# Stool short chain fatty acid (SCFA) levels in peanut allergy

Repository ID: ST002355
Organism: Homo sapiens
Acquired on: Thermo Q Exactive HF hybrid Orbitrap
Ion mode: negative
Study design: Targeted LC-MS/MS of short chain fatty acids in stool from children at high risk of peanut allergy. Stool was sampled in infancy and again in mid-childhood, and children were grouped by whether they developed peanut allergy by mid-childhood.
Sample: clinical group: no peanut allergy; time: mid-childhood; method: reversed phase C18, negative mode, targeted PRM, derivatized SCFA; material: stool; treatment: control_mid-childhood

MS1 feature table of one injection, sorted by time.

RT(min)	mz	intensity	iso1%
10.84	334.9941	7.6e3	-
10.84	344.9798	7.2e3	-
10.85	305.1189	1.1e4	-
10.85	187.1336	1.1e4	-
10.85	248.0803	9.9e3	-
10.85	325.1435	8.1e3	-
10.85	217.8540	7.9e3	-
10.85	356.2298	1.7e4	-
10.85	422.1844	1.5e4	-
10.85	337.2063	1.0e4	-
10.85	341.1300	8.0e3	-
10.85	161.9130	7.2e3	-
10.85	493.0139	6.9e3	-
10.85	159.9385	6.3e3	-
10.86	314.1113	9.1e3	-
10.86	285.0013	8.5e3	-
10.86	315.0645	7.7e3	-
10.86	319.0231	9.6e3	-
10.86	299.0171	7.8e3	-
10.86	397.0510	6.6e3	-
10.87	306.9991	8.9e3	-
10.87	187.9415	7.1e3	-
10.87	425.0064	6.9e3	-
10.87	377.0035	6.9e3	-
10.87	245.0050	7.3e3	-
10.87	345.0388	7.2e3	-
10.88	299.0124	8.6e3	-
10.88	188.8873	8.2e3	-
10.88	187.8885	6.9e3	-
10.88	209.9189	9.1e3	-
10.88	187.0185	7.3e3	-
10.89	447.1355	1.9e4	-
10.89	237.9250	6.8e3	-
10.89	377.0452	6.7e3	-
10.89	302.8996	7.2e3	-
10.90	425.0265	8.7e3	-
10.90	293.0035	9.2e3	-
10.90	265.1427	8.8e3	-
10.90	289.0082	7.8e3	-
10.90	330.9000	7.1e3	-
10.91	334.9942	8.1e3	-
10.91	425.0065	7.6e3	-
10.91	475.0232	7.3e3	-
10.91	359.0344	6.7e3	-
10.92	301.0280	8.1e3	-
10.92	449.0439	7.8e3	-
10.92	216.9372	7.4e3	-
10.92	331.0592	7.1e3	-
10.92	285.0013	6.4e3	-
10.93	314.9890	2.1e4	-
10.93	377.0251	8.6e3	-
10.93	409.0311	7.5e3	-
10.93	297.0477	1.4e4	-
10.93	315.0586	1.0e4	-
10.93	166.9262	8.2e3	-
10.93	250.1454	7.6e3	-
10.93	409.0513	6.9e3	-
10.94	269.0534	8.9e3	-
10.94	304.9154	6.7e3	-
10.94	234.9120	6.7e3	-
10.94	361.0641	2.4e4	-
10.94	299.0124	7.6e3	-
10.94	245.0017	7.1e3	-
10.94	437.0072	6.7e3	-
10.94	230.9000	6.6e3	-
10.95	379.0201	8.1e3	-
10.95	245.0052	7.1e3	-
10.96	284.1721	8.4e3	-
10.96	345.0388	7.9e3	-
10.96	153.8679	6.9e3	-
10.97	479.0158	7.2e3	-
